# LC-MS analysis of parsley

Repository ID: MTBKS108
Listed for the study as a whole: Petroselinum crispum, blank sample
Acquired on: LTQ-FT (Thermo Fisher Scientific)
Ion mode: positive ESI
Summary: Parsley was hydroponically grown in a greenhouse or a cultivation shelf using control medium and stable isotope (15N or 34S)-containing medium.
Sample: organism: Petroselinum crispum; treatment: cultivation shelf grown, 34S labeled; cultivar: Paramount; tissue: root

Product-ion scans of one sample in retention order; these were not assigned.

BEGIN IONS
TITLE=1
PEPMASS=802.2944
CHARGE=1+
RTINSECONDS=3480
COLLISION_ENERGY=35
784.547 100
655.256 85
783.860 38
580.362 19
673.435 13
709.458 9
457.363 7
637.383 7
627.424 5
277.170 5
766.352 4
343.341 4
740.417 4
552.425 3
672.491 2
671.779 2
379.147 2
551.242 2
END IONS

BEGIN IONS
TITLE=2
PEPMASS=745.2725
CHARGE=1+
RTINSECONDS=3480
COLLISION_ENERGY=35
598.410 100
727.339 68
615.357 43
726.384 42
616.338 26
597.499 22
580.386 14
511.335 13
581.380 11
669.453 10
709.397 10
574.329 9
712.441 7
614.323 7
668.775 7
277.271 6
286.194 6
493.288 6
END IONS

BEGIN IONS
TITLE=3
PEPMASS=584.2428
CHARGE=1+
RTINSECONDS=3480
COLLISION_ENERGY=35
566.515 100
437.278 20
414.212 15
565.844 15
509.291 13
404.233 13
455.086 7
419.322 4
396.194 3
275.239 3
548.501 3
285.281 2
193.012 2
END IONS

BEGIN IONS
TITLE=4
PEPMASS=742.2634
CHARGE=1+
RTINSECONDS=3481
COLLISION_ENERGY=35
614.364 100
725.332 61
596.339 33
668.312 33
615.457 22
573.282 21
613.349 18
726.348 15
434.321 12
597.324 10
572.312 10
650.257 9
433.321 9
669.425 8
511.321 6
578.271 6
595.332 5
574.331 5
END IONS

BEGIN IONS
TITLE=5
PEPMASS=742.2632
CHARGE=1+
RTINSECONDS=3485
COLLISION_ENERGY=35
724.302 100
613.285 57
595.361 24
667.325 22
572.192 15
433.334 13
649.330 7
510.211 4
527.242 3
445.141 3
577.329 3
497.279 2
END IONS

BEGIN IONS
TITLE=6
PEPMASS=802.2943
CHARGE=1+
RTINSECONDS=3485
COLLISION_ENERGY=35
784.430 100
655.354 43
783.571 15
673.422 10
580.409 10
654.655 7
740.489 6
709.511 5
708.861 3
379.212 3
766.498 3
457.322 3
277.167 3
579.719 2
637.377 2
END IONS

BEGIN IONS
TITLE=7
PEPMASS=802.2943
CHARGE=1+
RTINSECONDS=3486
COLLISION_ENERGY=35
784.376 100
655.314 41
785.473 12
673.287 12
580.305 8
709.332 7
740.465 5
656.385 4
379.210 3
508.171 3
END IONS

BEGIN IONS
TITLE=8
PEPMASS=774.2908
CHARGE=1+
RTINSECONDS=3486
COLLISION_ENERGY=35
756.320 100
627.303 13
742.249 12
724.345 11
645.370 8
595.265 5
738.289 3
699.510 3
END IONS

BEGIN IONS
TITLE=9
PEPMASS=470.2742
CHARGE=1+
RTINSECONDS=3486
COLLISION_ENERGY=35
452.350 100
292.268 30
424.443 3
423.238 3
274.265 2
302.321 2
320.369 2
END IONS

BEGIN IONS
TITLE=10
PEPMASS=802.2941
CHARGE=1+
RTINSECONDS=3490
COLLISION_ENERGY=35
784.401 100
655.382 37
783.683 17
673.307 10
580.402 10
709.436 9
654.710 7
740.530 6
379.288 3
637.320 3
508.288 2
638.290 2
672.372 2
277.214 2
766.280 2
END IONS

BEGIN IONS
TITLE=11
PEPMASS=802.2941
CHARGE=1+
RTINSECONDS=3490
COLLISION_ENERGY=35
784.399 100
655.336 38
785.395 17
673.299 11
580.326 8
709.352 7
740.456 7
656.425 6
379.156 3
508.298 3
277.213 2
END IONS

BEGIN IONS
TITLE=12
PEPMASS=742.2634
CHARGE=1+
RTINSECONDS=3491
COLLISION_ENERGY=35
724.270 100
613.312 55
725.311 39
595.305 26
614.384 18
667.381 16
596.434 13
572.248 13
433.284 12
668.367 6
649.270 6
510.270 4
577.325 3
434.387 3
445.267 3
650.269 2
573.339 2
578.287 2
END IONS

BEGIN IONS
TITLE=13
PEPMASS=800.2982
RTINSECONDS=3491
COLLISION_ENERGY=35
782.347 100
653.319 40
671.407 15
578.369 7
707.426 6
738.467 6
725.414 3
670.674 3
596.226 3
635.287 2
END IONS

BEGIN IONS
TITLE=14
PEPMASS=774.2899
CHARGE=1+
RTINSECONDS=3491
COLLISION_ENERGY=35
756.314 100
627.315 27
645.374 14
742.427 13
724.397 10
595.429 7
613.359 7
699.390 7
738.366 4
609.493 3
END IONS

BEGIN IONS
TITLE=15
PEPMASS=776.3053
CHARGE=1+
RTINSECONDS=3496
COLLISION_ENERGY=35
647.233 100
744.334 76
615.264 67
597.270 62
758.343 56
701.530 56
629.329 45
757.328 42
611.460 27
628.371 23
726.323 20
433.185 20
743.480 17
579.257 12
497.412 11
669.435 10
283.138 8
700.515 8
END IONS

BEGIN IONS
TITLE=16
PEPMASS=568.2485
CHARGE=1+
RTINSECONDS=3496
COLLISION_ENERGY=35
550.257 100
421.385 29
475.398 20
549.615 9
506.313 9
403.334 5
241.264 5
474.776 4
532.413 4
438.352 3
372.327 3
400.264 3
388.327 3
420.745 3
404.339 3
439.351 2
275.204 2
402.091 2
END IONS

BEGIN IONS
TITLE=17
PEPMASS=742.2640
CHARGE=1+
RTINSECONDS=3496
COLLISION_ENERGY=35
724.330 100
613.287 88
725.359 70
595.277 43
596.395 38
614.373 35
667.369 28
433.267 25
572.178 20
668.437 8
445.291 7
577.312 6
649.273 6
434.321 6
510.345 6
527.139 5
578.297 4
573.188 4
END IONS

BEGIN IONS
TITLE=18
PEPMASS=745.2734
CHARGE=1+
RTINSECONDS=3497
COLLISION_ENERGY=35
727.395 100
598.364 86
728.435 22
616.228 19
599.376 14
400.242 9
580.438 7
322.135 6
451.242 6
277.270 6
581.400 5
383.227 4
570.337 4
709.369 3
382.458 3
617.367 3
529.257 3
683.385 3
END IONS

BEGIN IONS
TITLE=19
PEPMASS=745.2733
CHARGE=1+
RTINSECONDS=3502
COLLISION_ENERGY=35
598.280 100
727.290 67
400.154 18
616.425 13
580.302 11
383.138 9
277.269 9
570.411 8
529.317 8
615.783 8
311.229 5
581.382 4
569.388 4
293.226 3
322.087 3
709.377 2
683.407 2
286.149 2
END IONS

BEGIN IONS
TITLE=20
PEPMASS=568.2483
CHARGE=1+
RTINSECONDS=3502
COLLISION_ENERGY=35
550.323 100
421.320 41
475.314 30
549.638 11
506.432 9
372.203 6
404.325 5
403.332 5
532.356 4
438.310 4
241.261 4
400.128 4
402.160 3
275.252 3
277.239 3
409.285 2
439.269 2
END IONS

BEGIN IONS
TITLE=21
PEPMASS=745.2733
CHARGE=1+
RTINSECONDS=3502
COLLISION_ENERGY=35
598.335 100
727.340 69
616.236 22
400.208 20
599.422 12
728.404 12
277.127 10
383.150 9
580.329 8
570.396 7
529.276 5
581.397 5
311.184 4
569.229 4
382.456 3
322.134 3
617.365 3
451.192 3
END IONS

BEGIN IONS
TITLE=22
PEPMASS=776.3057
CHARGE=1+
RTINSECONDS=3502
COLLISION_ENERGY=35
744.295 100
647.348 95
615.352 65
701.490 65
597.357 59
629.332 55
758.361 53
628.409 48
611.341 30
433.267 23
646.488 22
757.385 20
726.360 15
579.361 14
627.498 13
669.478 12
700.356 12
596.707 12
END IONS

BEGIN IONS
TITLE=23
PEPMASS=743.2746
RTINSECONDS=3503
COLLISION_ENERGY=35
596.365 100
725.366 71
724.331 70
613.346 69
595.327 46
614.402 38
433.262 32
667.330 24
398.222 14
578.365 12
381.014 11
568.309 9
572.376 8
668.518 8
510.071 8
434.285 7
445.178 7
577.383 6
END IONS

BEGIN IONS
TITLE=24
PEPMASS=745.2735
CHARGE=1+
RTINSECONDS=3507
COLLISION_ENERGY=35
598.294 100
727.316 59
616.335 18
400.343 14
382.971 12
580.360 12
277.253 9
570.445 8
311.183 6
529.232 5
569.222 4
581.327 4
286.252 3
293.302 3
615.527 3
END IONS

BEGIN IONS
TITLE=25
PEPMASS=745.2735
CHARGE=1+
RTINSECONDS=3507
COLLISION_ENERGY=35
598.315 100
727.309 52
616.260 23
400.181 19
580.357 10
383.117 10
599.355 10
277.164 9
728.443 8
570.353 7
529.293 5
311.068 4
581.381 4
569.306 4
286.146 3
322.119 2
552.379 2
END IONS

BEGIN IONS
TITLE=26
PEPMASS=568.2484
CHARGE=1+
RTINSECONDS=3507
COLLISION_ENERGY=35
550.240 100
421.329 37
475.310 26
506.444 11
372.312 7
241.138 7
275.248 5
438.262 5
532.365 5
403.364 5
400.179 4
404.358 3
439.236 3
492.242 3
401.948 3
245.155 3
388.441 2
247.046 2
END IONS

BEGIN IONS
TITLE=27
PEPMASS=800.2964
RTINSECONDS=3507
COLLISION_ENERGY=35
653.342 100
782.325 98
671.263 35
578.409 12
707.387 8
725.327 6
596.402 5
577.439 3
756.510 3
506.137 3
379.265 2
377.227 2
550.388 2
595.555 2
764.503 2
END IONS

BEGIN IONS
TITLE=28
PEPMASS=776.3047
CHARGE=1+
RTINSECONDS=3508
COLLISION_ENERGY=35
647.303 100
628.418 80
744.341 68
701.490 62
629.414 59
615.257 57
646.166 48
597.258 47
758.331 45
611.428 30
757.310 27
433.284 21
627.388 19
700.384 19
726.381 16
743.464 14
669.428 10
417.197 8
END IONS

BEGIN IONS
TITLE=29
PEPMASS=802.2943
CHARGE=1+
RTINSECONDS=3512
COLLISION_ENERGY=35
655.401 100
784.439 96
783.816 19
673.270 15
580.383 11
654.500 8
709.286 8
508.176 5
727.436 4
379.218 4
766.472 3
304.129 2
END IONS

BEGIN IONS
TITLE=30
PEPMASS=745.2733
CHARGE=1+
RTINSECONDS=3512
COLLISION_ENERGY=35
598.253 100
727.403 53
726.300 19
616.377 17
400.194 17
382.927 12
580.354 12
570.352 10
277.318 6
529.351 5
310.991 5
581.400 4
569.321 4
615.464 4
293.212 3
596.557 3
614.590 2
511.349 2
END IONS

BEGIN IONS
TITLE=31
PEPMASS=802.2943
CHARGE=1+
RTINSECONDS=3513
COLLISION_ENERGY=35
784.398 100
655.403 82
785.403 17
673.371 14
656.372 13
580.330 10
709.340 7
379.133 6
727.279 5
674.437 4
508.382 4
766.402 2
END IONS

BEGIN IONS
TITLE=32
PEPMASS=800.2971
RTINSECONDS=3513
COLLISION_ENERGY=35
653.347 100
782.397 90
671.327 37
578.284 10
596.255 8
707.424 7
725.354 7
781.306 4
764.506 3
508.268 3
506.204 3
670.327 3
377.210 2
550.283 2
END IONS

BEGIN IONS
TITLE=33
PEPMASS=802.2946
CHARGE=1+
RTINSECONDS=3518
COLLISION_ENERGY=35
784.410 100
655.401 93
783.657 17
673.391 16
654.677 15
580.294 14
379.212 6
709.581 5
672.521 5
727.411 4
508.296 4
708.964 3
766.425 3
637.349 3
726.742 2
361.246 2
275.173 2
304.121 2
END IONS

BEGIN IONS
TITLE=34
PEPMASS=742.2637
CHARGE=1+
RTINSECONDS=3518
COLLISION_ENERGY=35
724.374 100
595.266 22
723.753 16
613.326 7
649.415 3
667.471 2
END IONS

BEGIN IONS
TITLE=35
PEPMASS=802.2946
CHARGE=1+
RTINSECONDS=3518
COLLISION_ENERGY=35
784.389 100
655.361 90
673.340 16
580.332 9
785.409 7
709.364 7
656.365 5
379.175 5
508.367 4
727.336 4
674.392 2
766.391 2
END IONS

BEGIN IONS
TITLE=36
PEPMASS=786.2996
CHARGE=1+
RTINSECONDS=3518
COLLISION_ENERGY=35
657.354 100
582.288 22
656.587 15
711.291 14
639.417 12
768.503 6
640.414 5
565.412 4
554.475 4
655.684 3
693.337 2
570.526 2
END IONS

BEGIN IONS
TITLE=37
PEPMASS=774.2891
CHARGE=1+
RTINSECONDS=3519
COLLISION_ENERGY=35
756.276 100
645.340 48
627.332 34
699.490 11
742.556 9
724.385 8
595.338 6
741.881 5
738.554 4
609.177 4
681.291 3
613.277 3
626.302 2
471.268 2
720.335 2
END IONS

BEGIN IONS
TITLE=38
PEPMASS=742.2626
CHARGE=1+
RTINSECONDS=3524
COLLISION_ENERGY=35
724.276 100
595.447 19
613.317 17
667.494 5
594.697 3
577.282 3
649.349 2
END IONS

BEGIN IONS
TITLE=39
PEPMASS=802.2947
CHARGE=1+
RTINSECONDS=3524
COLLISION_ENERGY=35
784.441 100
655.400 93
673.385 26
783.561 17
654.629 16
580.213 16
672.491 9
709.400 7
727.282 6
598.286 5
379.323 4
766.396 4
508.314 4
671.612 4
552.394 3
637.445 3
597.439 3
740.430 2
END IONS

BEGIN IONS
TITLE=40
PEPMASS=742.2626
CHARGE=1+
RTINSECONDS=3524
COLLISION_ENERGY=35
724.326 100
725.348 36
613.273 26
595.301 21
596.385 9
667.346 8
614.350 8
577.317 4
668.484 3
568.397 3
649.370 2
492.317 2
END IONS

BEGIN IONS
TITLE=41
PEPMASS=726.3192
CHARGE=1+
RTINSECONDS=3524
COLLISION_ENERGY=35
417.346 100
597.339 22
708.449 19
596.311 14
579.442 9
651.477 8
707.534 6
399.443 6
540.336 5
389.436 5
340.185 5
650.575 4
453.277 4
649.936 4
310.132 4
560.354 3
400.429 3
239.138 3
END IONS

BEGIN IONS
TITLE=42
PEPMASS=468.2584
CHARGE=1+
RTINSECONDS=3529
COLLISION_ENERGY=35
450.341 100
318.289 25
290.263 20
300.252 8
367.173 8
217.236 4
END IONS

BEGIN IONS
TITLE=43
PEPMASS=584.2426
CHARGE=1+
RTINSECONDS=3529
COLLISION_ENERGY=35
437.192 100
566.350 24
455.266 19
509.332 12
274.165 7
454.411 7
275.198 5
565.682 4
352.236 4
301.122 3
302.146 3
419.269 2
310.220 2
508.399 2
END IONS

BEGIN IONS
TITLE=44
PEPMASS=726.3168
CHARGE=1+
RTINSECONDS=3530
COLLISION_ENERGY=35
417.280 100
708.282 32
579.268 15
596.447 12
540.263 10
310.157 10
597.327 7
400.413 6
651.433 5
389.419 5
666.458 5
694.488 4
469.348 4
607.195 4
665.319 4
661.418 4
595.375 4
709.442 4
END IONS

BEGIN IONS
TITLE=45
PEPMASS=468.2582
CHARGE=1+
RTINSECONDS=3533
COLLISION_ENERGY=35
450.305 100
318.198 26
290.223 18
367.185 8
300.333 6
217.160 3
END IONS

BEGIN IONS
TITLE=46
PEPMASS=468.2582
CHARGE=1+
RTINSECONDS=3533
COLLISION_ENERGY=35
450.375 100
318.211 34
290.240 23
451.423 14
367.210 13
300.228 12
217.220 5
319.296 4
291.226 3
328.253 3
368.171 2
272.235 2
301.251 2
262.251 2
END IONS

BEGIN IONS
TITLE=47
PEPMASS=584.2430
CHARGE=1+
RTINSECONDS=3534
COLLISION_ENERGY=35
437.260 100
566.307 13
455.292 12
509.327 12
274.056 7
352.245 3
565.602 3
308.053 3
326.191 2
END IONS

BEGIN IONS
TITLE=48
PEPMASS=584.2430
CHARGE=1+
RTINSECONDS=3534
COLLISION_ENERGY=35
437.275 100
455.190 24
438.266 23
566.272 12
509.321 12
274.126 8
456.191 5
352.171 5
567.315 4
510.256 4
326.087 3
275.266 3
308.060 2
END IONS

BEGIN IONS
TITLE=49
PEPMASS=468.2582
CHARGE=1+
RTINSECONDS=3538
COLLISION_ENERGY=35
450.333 100
318.290 29
290.208 20
367.235 10
300.201 8
217.172 3
END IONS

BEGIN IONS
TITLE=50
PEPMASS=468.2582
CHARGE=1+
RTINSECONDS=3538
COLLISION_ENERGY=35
450.289 100
451.348 42
318.217 37
290.198 29
367.204 18
300.236 17
319.225 12
291.343 7
217.180 7
328.140 4
368.315 4
301.262 4
161.054 3
272.323 3
262.115 2
189.150 2
432.350 2
END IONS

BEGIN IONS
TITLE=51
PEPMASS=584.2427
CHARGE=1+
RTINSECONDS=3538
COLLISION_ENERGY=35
437.272 100
566.306 19
455.277 18
509.292 13
308.129 7
326.204 5
274.169 5
352.350 3
565.430 2
275.255 2
END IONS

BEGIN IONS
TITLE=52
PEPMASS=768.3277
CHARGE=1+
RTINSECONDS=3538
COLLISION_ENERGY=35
750.352 100
621.345 83
603.404 69
345.125 26
474.296 21
639.293 17
475.404 15
493.426 10
706.521 10
604.456 9
327.044 7
276.218 7
381.121 6
406.369 6
732.350 6
328.213 6
457.409 5
364.195 4
END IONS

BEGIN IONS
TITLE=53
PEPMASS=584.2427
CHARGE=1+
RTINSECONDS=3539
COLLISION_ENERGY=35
437.297 100
438.306 27
455.196 23
566.296 20
509.311 10
274.125 8
326.025 8
308.076 7
567.306 6
352.170 5
456.179 4
510.429 4
275.228 2
181.049 2
END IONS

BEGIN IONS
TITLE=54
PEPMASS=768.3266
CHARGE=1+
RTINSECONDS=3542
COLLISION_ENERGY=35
750.402 100
621.327 78
603.400 73
345.251 20
639.307 17
474.263 17
475.325 16
706.496 13
493.307 9
457.301 8
381.276 7
327.211 7
604.482 7
406.409 6
276.252 6
732.399 5
328.296 5
320.294 4
END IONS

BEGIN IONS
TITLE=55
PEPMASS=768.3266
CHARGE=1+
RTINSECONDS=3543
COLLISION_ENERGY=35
750.372 100
621.358 85
603.408 73
751.444 34
345.191 29
639.297 27
604.437 27
474.301 24
622.405 23
475.350 21
706.510 12
381.223 12
493.317 11
327.246 10
276.163 7
457.349 7
406.292 7
346.217 6
END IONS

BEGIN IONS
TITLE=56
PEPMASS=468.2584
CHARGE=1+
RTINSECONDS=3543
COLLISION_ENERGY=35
450.308 100
318.233 35
451.314 32
290.202 26
367.214 15
300.295 15
319.315 8
291.303 5
217.074 5
301.310 3
328.191 3
368.298 3
272.294 3
END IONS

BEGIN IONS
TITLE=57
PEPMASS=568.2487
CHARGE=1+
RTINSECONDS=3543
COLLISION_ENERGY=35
421.278 100
439.247 13
550.339 13
274.113 7
493.323 6
180.992 5
404.172 4
549.519 3
310.275 3
403.291 2
336.334 2
259.188 2
END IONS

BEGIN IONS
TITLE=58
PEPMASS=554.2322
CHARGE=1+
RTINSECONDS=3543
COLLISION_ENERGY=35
536.236 100
407.362 29
389.251 26
392.273 20
461.364 17
261.169 11
304.217 11
180.901 10
263.175 10
373.365 8
274.084 7
425.236 6
163.999 6
235.153 5
518.235 4
508.212 4
479.244 4
490.278 3
END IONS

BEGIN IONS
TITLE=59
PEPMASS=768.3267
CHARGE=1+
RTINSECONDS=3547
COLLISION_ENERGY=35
750.389 100
621.432 77
603.304 77
345.184 22
474.309 21
639.304 18
475.324 17
706.550 12
493.295 10
381.251 9
327.187 9
604.377 8
457.316 6
276.172 6
406.307 6
586.334 5
732.502 5
318.228 5
END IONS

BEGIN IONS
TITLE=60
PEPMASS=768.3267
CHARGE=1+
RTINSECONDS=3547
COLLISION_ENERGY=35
750.416 100
621.392 84
603.371 72
751.430 29
604.416 28
345.177 25
622.413 22
639.294 22
474.349 21
475.357 19
706.561 11
493.340 11
381.243 10
276.147 8
346.211 8
327.223 7
406.334 7
457.386 6
END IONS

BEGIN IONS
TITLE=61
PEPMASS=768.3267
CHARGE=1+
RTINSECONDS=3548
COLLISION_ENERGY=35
751.425 100
622.429 63
604.437 61
621.502 17
475.324 17
640.345 15
345.233 14
752.420 12
476.339 11
603.411 11
474.309 11
707.495 11
605.472 10
346.242 9
494.378 7
639.564 6
733.465 6
623.365 6
END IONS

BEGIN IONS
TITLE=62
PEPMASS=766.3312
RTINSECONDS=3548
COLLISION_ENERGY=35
748.403 100
619.361 87
601.364 86
474.388 22
637.267 21
473.488 17
345.270 17
704.428 11
491.401 10
276.229 8
327.237 7
602.456 7
455.290 7
379.194 6
584.428 6
344.388 6
404.321 6
316.225 5
END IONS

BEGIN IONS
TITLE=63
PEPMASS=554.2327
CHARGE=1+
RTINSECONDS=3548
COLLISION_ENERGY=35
536.435 100
407.326 36
389.226 27
373.327 25
392.345 21
535.822 18
461.302 17
261.119 12
304.216 12
263.227 11
180.987 10
372.334 8
235.092 7
374.356 7
425.039 6
518.319 5
163.996 5
492.447 5
END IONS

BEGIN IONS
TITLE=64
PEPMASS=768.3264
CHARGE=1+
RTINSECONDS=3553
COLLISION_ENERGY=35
750.398 100
621.391 81
603.421 70
345.201 24
639.316 23
474.309 21
751.452 18
475.330 18
604.460 17
622.400 12
706.436 12
493.386 10
381.285 9
276.177 7
327.176 6
346.207 6
406.363 6
732.473 6
END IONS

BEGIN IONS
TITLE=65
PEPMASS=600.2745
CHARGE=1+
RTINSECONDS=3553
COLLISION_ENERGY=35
582.317 100
453.300 78
421.316 18
550.345 15
471.470 13
581.389 12
507.438 11
564.382 6
350.204 6
525.367 6
439.338 5
568.287 4
402.362 4
470.818 4
274.235 4
273.200 4
291.231 4
325.278 3
END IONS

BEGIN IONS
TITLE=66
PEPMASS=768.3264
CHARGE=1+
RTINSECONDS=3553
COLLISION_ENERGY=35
751.403 100
622.388 69
604.453 60
640.331 18
752.410 17
475.348 16
345.215 16
603.506 15
621.423 14
476.363 13
605.445 12
346.232 11
707.518 11
623.456 10
474.295 9
494.334 8
276.138 7
328.210 7
END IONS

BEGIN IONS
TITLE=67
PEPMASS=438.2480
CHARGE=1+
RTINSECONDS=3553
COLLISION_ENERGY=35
420.324 100
292.250 86
302.231 7
274.300 6
392.404 5
320.238 5
391.197 4
245.193 4
263.126 3
273.195 3
222.195 3
193.222 3
194.223 2
208.188 2
236.169 2
END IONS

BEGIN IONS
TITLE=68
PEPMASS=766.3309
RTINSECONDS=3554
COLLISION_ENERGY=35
748.344 100
619.307 79
601.363 67
474.240 19
637.216 19
345.196 18
473.249 17
491.374 11
276.153 10
326.961 7
602.425 7
730.465 7
704.512 6
404.265 6
379.192 6
328.178 5
455.281 5
362.219 5
END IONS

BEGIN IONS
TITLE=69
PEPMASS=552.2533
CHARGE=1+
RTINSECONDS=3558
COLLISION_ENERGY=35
372.337 100
373.357 2
END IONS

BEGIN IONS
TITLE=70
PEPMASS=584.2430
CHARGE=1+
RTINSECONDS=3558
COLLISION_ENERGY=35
437.229 100
566.277 27
308.130 27
455.295 18
326.068 16
509.325 14
540.479 8
274.040 5
179.073 4
290.122 4
352.145 3
275.262 3
301.282 3
419.257 2
END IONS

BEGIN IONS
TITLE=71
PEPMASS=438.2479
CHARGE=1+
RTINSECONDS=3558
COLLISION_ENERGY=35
420.397 100
292.339 85
302.306 7
274.268 5
392.409 5
320.320 4
263.307 4
245.194 4
273.216 3
391.265 3
194.100 2
222.237 2
208.243 2
END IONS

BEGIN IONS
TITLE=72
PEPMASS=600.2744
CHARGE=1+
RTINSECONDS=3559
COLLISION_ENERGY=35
582.331 100
453.272 71
581.586 16
550.427 13
507.290 13
421.358 11
471.416 10
525.270 7
564.424 6
350.256 6
274.228 5
325.168 5
568.381 4
273.190 4
435.278 3
439.231 3
291.241 3
549.713 3
END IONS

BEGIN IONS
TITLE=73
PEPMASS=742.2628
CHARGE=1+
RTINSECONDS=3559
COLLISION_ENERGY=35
595.285 100
724.518 52
613.353 43
723.845 29
667.369 21
433.342 19
649.356 12
415.324 9
492.255 8
577.221 8
449.220 7
423.472 6
706.311 5
469.328 4
445.284 4
420.277 4
510.241 3
443.261 3
END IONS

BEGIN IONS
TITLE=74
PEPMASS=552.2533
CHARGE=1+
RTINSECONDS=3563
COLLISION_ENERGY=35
372.313 100
373.287 3
495.425 2
END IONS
